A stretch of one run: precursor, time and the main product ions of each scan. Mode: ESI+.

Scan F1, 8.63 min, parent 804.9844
120.0804[5], 184.0726[100], 185.0741[9], 223.1070[14], 361.2726[10], 382.2670[7], 389.3074[5], 467.3620[7], 495.3536[10], 496.3595[4], 605.5477[10], 606.5546[5], 801.6608[21], 802.5415[6], 802.5785[6], 802.6686[46]

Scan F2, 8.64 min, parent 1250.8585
184.0733[26], 365.2573[6], 366.1456[10], 564.4342[6], 718.5723[18], 720.5889[100], 721.5925[37], 722.5939[13], 748.7833[7], 758.5442[7], 768.5751[7], 769.5850[10], 778.5834[7], 789.6142[6], 794.6505[6], 795.6178[6], 818.5955[7], 820.6213[7]

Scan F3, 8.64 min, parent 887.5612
123.1186[6], 184.0736[100], 185.0761[5], 267.2667[6], 269.2215[10], 283.0166[20], 341.3016[35], 342.3044[13], 625.5126[11], 627.5319[78], 628.5403[32], 629.5475[54], 630.5505[18], 631.5658[12], 883.7256[7], 884.7371[5], 885.5787[6], 885.7546[5]

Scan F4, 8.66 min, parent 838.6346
146.9794[6], 184.0719[100], 185.0753[7], 361.2685[5], 651.5337[5], 653.5502[9], 654.5461[5], 655.5677[10], 695.6224[14], 696.6300[8], 836.5980[4], 838.6259[15]

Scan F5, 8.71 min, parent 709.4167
104.1092[9], 184.0714[100], 185.0767[12], 339.1521[10], 358.1750[9], 375.1962[8], 381.7319[9], 382.2711[8], 383.2778[12], 461.4059[9], 564.5339[13], 565.5532[20], 566.5667[10], 652.4604[14], 703.7318[13], 706.5676[27], 707.4875[8], 707.5803[11]

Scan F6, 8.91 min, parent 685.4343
97.1041[5], 129.0582[7], 163.0743[6], 184.0723[100], 196.0705[5], 197.0780[8], 205.1161[6], 221.1841[5], 237.1075[5], 251.1221[8], 255.1179[5], 292.1681[6], 297.1364[6], 383.1984[6], 387.1969[6], 449.7735[5], 564.5224[6], 685.4352[94]

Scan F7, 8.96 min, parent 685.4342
77.0635[2], 124.9927[2], 140.0692[2], 173.1365[2], 184.0739[23], 191.1857[2], 193.0809[2], 193.1239[2], 205.0926[2], 340.2924[2], 425.2235[2], 495.3400[1], 496.2677[3], 553.3239[3], 609.4132[6], 665.4504[2], 683.4760[2], 685.4334[100]

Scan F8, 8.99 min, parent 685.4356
98.1087[3], 107.0961[3], 139.1134[2], 181.1254[3], 184.0727[34], 185.0709[3], 196.0593[3], 207.1018[3], 253.1405[4], 333.2431[3], 339.2834[3], 350.7382[3], 353.1562[3], 383.1987[2], 552.3362[3], 553.3172[3], 609.3952[7], 685.4335[100]

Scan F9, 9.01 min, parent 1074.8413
184.0739[18], 366.1361[7], 488.2827[6], 605.5574[9], 683.5055[11], 720.5840[6], 740.5594[86], 741.5509[45], 742.5730[100], 743.5754[45], 744.5760[12], 746.6129[6], 754.5660[9], 766.5720[14], 770.6016[16], 811.5983[9], 878.7029[9], 920.5677[6]

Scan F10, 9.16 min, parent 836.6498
184.0731[100], 185.0765[11], 361.2737[13], 363.2888[15], 651.5379[6], 653.5530[5], 694.6142[5], 695.6283[8], 696.6336[6], 775.5283[7], 776.5876[10], 834.6078[7]

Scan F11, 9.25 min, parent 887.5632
184.0714[100], 185.0554[4], 185.0739[8], 203.1678[4], 267.2706[5], 270.2243[5], 283.0177[6], 341.3043[10], 342.3046[6], 361.2724[4], 543.3965[5], 627.5345[46], 628.5396[23], 629.5505[15], 630.5458[4], 772.6139[5], 883.7136[6], 884.7379[7]

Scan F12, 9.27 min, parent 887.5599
83.0513[5], 184.0719[100], 185.0771[13], 247.2309[4], 274.1200[5], 341.3132[5], 365.2971[6], 443.2248[5], 627.5352[34], 628.5416[33], 629.5501[30], 884.5866[5], 884.7341[9], 885.7555[7]

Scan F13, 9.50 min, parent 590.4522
104.1062[52], 124.9994[10], 143.0087[7], 166.0621[10], 181.0282[35], 183.0286[7], 184.0728[35], 184.1412[7], 197.0785[7], 201.1603[6], 203.0125[7], 240.0984[53], 263.1538[8], 347.1721[7], 376.3168[8], 391.1653[6], 583.2289[6], 590.4487[100]

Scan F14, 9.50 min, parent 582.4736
81.0677[4], 84.0777[5], 101.0247[4], 102.0930[6], 115.0405[4], 121.0883[5], 123.1164[9], 127.1141[5], 139.0990[5], 177.1724[6], 231.2093[4], 311.2930[39], 312.2991[7], 328.3214[9], 368.3498[100], 369.3523[32], 394.3681[13], 582.4717[17]

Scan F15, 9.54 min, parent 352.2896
125.0007[9], 184.0717[100], 185.0768[13], 264.2679[69], 265.2681[10], 266.2754[6]

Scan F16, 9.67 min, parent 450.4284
86.0662[5], 97.0655[6], 102.0903[11], 123.1161[6], 165.0950[5], 221.1180[5], 243.1680[5], 261.1441[7], 280.1965[8], 302.2088[5], 311.2938[63], 312.2918[20], 317.1985[6], 351.1525[5], 368.3489[100], 369.3550[25], 370.3569[5], 401.3545[7]

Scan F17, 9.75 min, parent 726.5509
146.9807[17], 184.0745[17], 185.0757[8], 307.2978[6], 337.2721[79], 338.2779[8], 339.2880[61], 363.2899[34], 364.2854[7], 390.2785[8], 392.2899[15], 542.4871[97], 543.4921[38], 587.5345[7], 666.4822[100], 667.4865[39], 668.4832[12], 726.5551[19]

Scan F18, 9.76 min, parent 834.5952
184.0724[100], 185.0760[14], 236.2364[27], 237.2411[6], 264.2677[54], 265.2693[7], 282.2780[7], 361.2705[8], 389.3052[6], 462.4693[5], 474.4631[12], 492.4752[76], 493.4812[21], 494.4823[6], 652.5866[4], 816.5890[13], 817.5853[5], 831.6981[4]

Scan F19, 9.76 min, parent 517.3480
101.0557[9], 109.0266[6], 166.1052[8], 171.0956[8], 177.0879[8], 181.1002[7], 209.0510[7], 209.0717[11], 273.1802[6], 361.1820[8], 366.1470[7], 385.3058[6], 403.3189[10], 473.3156[8], 474.3540[6], 490.4693[6], 515.3975[6], 517.3481[100]

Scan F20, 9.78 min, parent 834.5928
184.0727[81], 185.0754[14], 236.2361[45], 237.2409[5], 254.2474[7], 264.2672[45], 265.2708[11], 282.2772[9], 361.2727[12], 462.4658[7], 474.4681[16], 475.4627[7], 492.4750[100], 493.4798[33], 494.4813[8], 695.6339[6], 816.5804[21], 817.5817[8]

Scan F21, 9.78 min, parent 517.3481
101.0878[5], 113.1000[6], 124.9975[5], 189.1282[6], 249.0651[13], 305.1331[18], 306.1315[18], 361.1884[100], 362.1944[7], 362.2266[11], 367.2848[6], 385.3192[5], 417.2603[20], 418.2556[26], 473.3100[12], 474.3197[10], 489.3565[8], 517.3495[24]

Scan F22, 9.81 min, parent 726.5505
146.9816[10], 184.0728[22], 337.2729[84], 338.2737[21], 339.2879[83], 340.2932[9], 363.2877[44], 390.2692[12], 392.2946[11], 542.4878[82], 543.4926[33], 544.5002[8], 587.5367[12], 589.5573[12], 666.4827[100], 667.4824[36], 668.4867[13], 726.5551[24]

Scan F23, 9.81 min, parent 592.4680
86.0959[4], 102.0869[4], 104.1067[100], 104.1370[5], 105.1108[4], 124.9989[25], 125.0222[6], 149.1027[4], 151.1217[4], 184.0744[97], 240.1137[5], 361.1916[21], 417.2539[10], 474.3149[8], 475.3163[5], 541.4686[5], 590.4526[7], 592.4723[82]

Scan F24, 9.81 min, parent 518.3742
118.0858[7], 125.0921[7], 149.1300[5], 179.1020[5], 184.0703[8], 197.1039[6], 198.0643[8], 205.1232[5], 249.0655[16], 258.1596[5], 305.1298[29], 306.1468[9], 361.1900[100], 362.1933[31], 417.2507[28], 418.2715[9], 473.3114[17], 518.3817[8]

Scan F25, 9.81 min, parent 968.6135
184.0732[8], 473.3161[13], 474.3111[8], 475.3092[5], 495.2972[100], 496.3020[53], 497.2994[4], 725.5454[5]

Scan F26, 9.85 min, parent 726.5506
146.9817[15], 184.0737[17], 337.2714[83], 338.2768[17], 339.2888[71], 340.2956[8], 363.2866[29], 364.2587[9], 364.2916[12], 390.2803[8], 392.2907[9], 542.4910[100], 543.4943[30], 585.5153[9], 588.5367[9], 666.4836[79], 667.4854[31], 726.5547[14]

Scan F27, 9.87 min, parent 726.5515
146.9819[18], 184.0742[17], 337.2738[98], 338.2776[12], 339.2895[91], 340.2903[8], 363.2865[29], 390.2753[13], 392.2901[14], 542.4904[81], 543.4938[26], 585.5291[9], 587.5336[12], 589.5519[8], 666.4843[100], 667.4803[27], 668.4827[8], 726.5532[21]

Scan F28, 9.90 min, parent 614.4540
104.1062[9], 116.0356[7], 127.1169[6], 133.0827[9], 175.0743[7], 177.1631[7], 191.1819[9], 237.1438[8], 238.1095[9], 240.1387[10], 291.1893[8], 293.1678[7], 555.3737[100], 557.3675[8], 611.2963[7], 611.4811[7], 612.4568[8], 614.4462[23]

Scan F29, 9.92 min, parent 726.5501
121.1015[8], 184.0730[29], 263.2367[9], 279.2695[6], 337.2730[87], 338.2791[20], 339.2879[68], 363.2880[30], 364.2625[10], 390.2737[9], 392.2942[17], 542.4916[100], 543.4943[31], 587.5361[12], 666.4828[92], 667.4835[33], 668.4856[6], 726.5523[19]

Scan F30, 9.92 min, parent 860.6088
184.0728[100], 185.0764[12], 262.2525[25], 263.2554[5], 500.4755[7], 518.4926[32], 519.4984[13], 842.5925[7], 856.7042[5], 857.7198[8], 858.7178[5]

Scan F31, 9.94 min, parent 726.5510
146.9825[14], 184.0727[30], 307.2953[15], 337.2720[95], 338.2770[12], 339.2892[90], 363.2867[38], 364.2577[14], 364.2898[12], 390.2716[9], 392.2893[17], 542.4878[100], 543.4937[44], 585.5259[9], 587.5363[12], 666.4818[86], 667.4861[44], 726.5569[19]

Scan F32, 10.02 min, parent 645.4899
252.2688[13], 264.2679[100], 265.2751[7], 282.2792[9], 645.4930[11]

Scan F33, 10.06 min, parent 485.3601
132.1024[4], 137.0948[3], 181.0843[4], 253.1069[3], 263.0812[12], 264.0923[4], 268.2997[12], 311.1493[4], 319.1482[11], 320.1461[6], 326.2872[17], 327.2904[7], 328.2870[4], 375.2079[37], 376.2050[6], 380.3492[4], 468.3516[3], 485.3576[100]

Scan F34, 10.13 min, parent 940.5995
184.0765[4], 185.0855[2], 223.1178[2], 472.2288[3], 527.2924[4], 528.3182[3], 529.3012[3], 583.2383[2], 638.3008[5], 694.3599[2], 725.5692[2], 733.4171[3], 750.4257[2], 807.4847[2], 936.6520[3], 937.5855[3], 938.5808[2], 940.5969[100]

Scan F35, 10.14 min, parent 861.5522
184.0733[100], 185.0756[14], 415.1737[13], 471.2378[10], 527.3010[7], 528.3002[5], 858.5853[6], 858.7278[5], 859.7320[4]

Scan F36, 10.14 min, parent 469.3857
85.0259[5], 108.0868[6], 109.1012[12], 121.0633[5], 133.1023[5], 158.0275[12], 163.0723[7], 165.1241[8], 177.0828[5], 181.0819[6], 207.0999[7], 209.0754[9], 232.1653[5], 246.0865[5], 256.2334[6], 325.1554[6], 385.1631[5], 469.3882[100]

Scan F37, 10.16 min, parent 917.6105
157.0965[29], 184.0760[57], 239.1546[34], 249.1157[33], 259.1639[68], 323.3443[29], 370.2794[27], 415.1757[45], 471.1799[27], 471.2161[38], 527.2903[100], 527.4991[35], 581.2415[74], 725.5723[26], 731.4069[41], 856.3353[25], 858.5885[33], 861.7236[25]

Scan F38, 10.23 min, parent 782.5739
184.0726[100], 185.0785[6], 337.2737[10], 339.2888[11], 361.2729[5], 363.2879[4], 389.3042[10], 639.5647[4], 782.5790[5]

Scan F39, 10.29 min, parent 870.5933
123.1136[5], 146.9830[5], 184.0730[73], 185.0779[6], 265.1476[6], 270.0741[5], 447.4339[5], 485.3761[8], 584.2477[6], 625.6335[6], 687.5590[7], 714.6362[6], 811.5555[14], 812.5692[8], 813.5656[13], 814.5879[9], 815.5880[6], 870.5864[100]

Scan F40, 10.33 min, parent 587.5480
83.0964[7], 121.0624[6], 123.0422[6], 137.0591[11], 145.0313[5], 165.1238[6], 170.0482[5], 184.0706[5], 217.0583[6], 240.0984[5], 255.1769[5], 267.2332[6], 277.1162[5], 302.1635[5], 311.2927[5], 475.4073[5], 585.4984[6], 587.5486[100]

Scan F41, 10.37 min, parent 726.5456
146.9799[16], 184.0735[54], 265.2506[10], 305.2868[11], 307.3041[10], 337.2710[100], 338.2754[18], 339.2897[95], 363.2917[38], 364.2900[14], 390.2738[25], 542.4890[75], 543.4916[27], 587.5331[19], 666.4772[88], 667.4820[34], 668.4818[10], 681.4677[10]

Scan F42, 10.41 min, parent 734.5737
184.0724[100], 185.0753[9], 339.2884[21], 340.2909[11], 591.5716[9], 592.5724[9], 734.5785[5]

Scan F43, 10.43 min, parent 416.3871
122.1207[8], 137.0950[6], 147.1205[5], 150.0915[22], 151.0741[8], 164.9933[9], 172.1222[5], 184.0727[4], 189.1238[6], 195.0955[4], 215.1470[5], 229.1515[8], 232.1183[4], 237.0121[4], 247.0903[6], 261.1039[6], 414.1011[5], 416.3842[100]

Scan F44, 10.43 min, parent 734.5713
184.0724[100], 185.0729[8], 308.2995[7], 339.2901[11], 341.2998[5], 361.2754[6], 392.2953[5], 393.2920[4], 591.5669[15], 592.5741[7], 732.5723[5], 734.5623[4]

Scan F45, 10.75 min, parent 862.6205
146.9824[7], 184.0720[34], 252.2689[4], 264.2668[100], 265.2701[16], 282.2769[9], 389.3051[5], 490.4937[9], 502.4936[10], 520.5058[90], 521.5106[27], 682.5619[5], 801.5354[10], 844.6104[12], 845.6241[8], 860.6032[7]

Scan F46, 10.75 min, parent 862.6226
184.0740[37], 185.0766[9], 252.2652[12], 264.2657[86], 265.2706[27], 282.2744[8], 490.4978[5], 502.4974[16], 503.5019[13], 504.5057[5], 520.5067[100], 521.5095[37], 522.5118[5], 677.5362[5], 844.6065[22], 845.6096[10], 846.6152[7]

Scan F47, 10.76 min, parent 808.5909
146.9827[4], 184.0726[100], 185.0735[9], 207.9972[10], 264.2693[6], 337.2716[12], 339.2896[5], 361.2690[8], 605.5477[5], 628.6050[6], 806.5881[5], 808.5832[10]

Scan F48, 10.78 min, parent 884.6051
184.0728[70], 185.0755[7], 265.2703[6], 433.2865[3], 556.5389[3], 605.5453[3], 627.5409[3], 818.5963[3], 880.7078[3], 881.7070[6], 882.7327[3], 884.6083[100]

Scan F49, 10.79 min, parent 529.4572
95.0922[8], 109.1013[8], 123.0778[8], 124.0829[7], 125.0978[7], 135.1184[13], 136.0926[8], 139.1142[12], 149.0939[8], 169.0838[9], 183.0561[8], 195.1080[8], 207.1148[8], 212.0795[8], 293.1653[8], 475.2187[8], 527.4532[13], 529.4601[100]

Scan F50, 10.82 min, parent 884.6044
184.0732[22], 185.0800[1], 820.6153[1], 822.6395[1], 880.7108[1], 881.5637[1], 881.7029[1], 884.6031[100]

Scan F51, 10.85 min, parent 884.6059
184.0731[19], 185.0790[2], 186.0745[1], 880.7007[2], 881.7094[2], 882.7174[3], 884.6061[100]

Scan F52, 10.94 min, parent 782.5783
184.0734[100], 337.2726[11], 339.2896[7], 387.2847[5], 389.2993[13], 782.5698[7]

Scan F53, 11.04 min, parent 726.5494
121.1055[13], 123.0421[12], 125.1307[17], 137.0571[21], 184.0719[100], 295.1492[19], 337.2748[61], 338.2747[12], 339.2899[78], 363.2954[23], 390.2734[26], 392.2885[17], 542.4894[52], 544.5054[13], 561.5372[12], 587.5385[14], 666.4775[49], 667.4826[22]

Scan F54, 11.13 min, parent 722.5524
184.0728[66], 185.0749[5], 722.5520[100]

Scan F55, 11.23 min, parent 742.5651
184.0727[100], 603.5358[6], 605.5471[10], 683.4980[13]

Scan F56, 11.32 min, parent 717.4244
184.0729[100], 337.2674[6], 339.2898[6], 441.2108[7], 497.2753[60], 498.2806[13], 577.5118[6], 717.4263[18]

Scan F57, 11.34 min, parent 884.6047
120.9714[1], 125.0015[1], 184.0718[17], 219.1062[2], 293.1343[3], 309.1609[1], 312.1779[1], 333.2711[1], 465.2553[1], 485.2773[2], 542.4841[1], 579.3674[2], 751.4838[1], 837.6176[1], 880.7068[4], 882.6924[1], 882.7335[1], 884.6048[100]

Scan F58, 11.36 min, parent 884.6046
97.0648[3], 146.0025[2], 179.0724[3], 184.0723[36], 185.0871[3], 209.0785[3], 255.1243[3], 264.2886[3], 335.2002[3], 353.2428[3], 451.2241[3], 546.5163[3], 725.5441[3], 827.5472[3], 880.7033[3], 881.7207[7], 882.7292[5], 884.6053[100]

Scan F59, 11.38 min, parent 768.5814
146.9800[6], 164.0063[4], 184.0730[100], 627.5321[5], 709.5123[12], 710.5214[5], 768.5863[13]

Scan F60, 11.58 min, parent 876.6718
184.0720[100], 184.0964[15], 185.0744[8], 264.2675[34], 282.2791[6], 511.2463[6], 534.5241[44], 535.5312[13], 671.4909[6], 751.5294[7], 810.6124[8], 815.5766[8], 817.6024[12], 818.6154[18], 819.6082[10], 819.6638[6], 874.6718[15], 876.6821[22]

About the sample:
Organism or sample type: Homo sapiens
Mass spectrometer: maXis
Preparation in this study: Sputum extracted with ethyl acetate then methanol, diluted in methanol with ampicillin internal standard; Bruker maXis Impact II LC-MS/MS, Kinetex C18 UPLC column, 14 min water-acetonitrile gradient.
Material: sputum
Method: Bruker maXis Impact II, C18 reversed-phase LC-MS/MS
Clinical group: cystic fibrosis
Extract: ethyl acetate and methanol
Dataset: Longitudinal CF Sputum Samples
MassIVE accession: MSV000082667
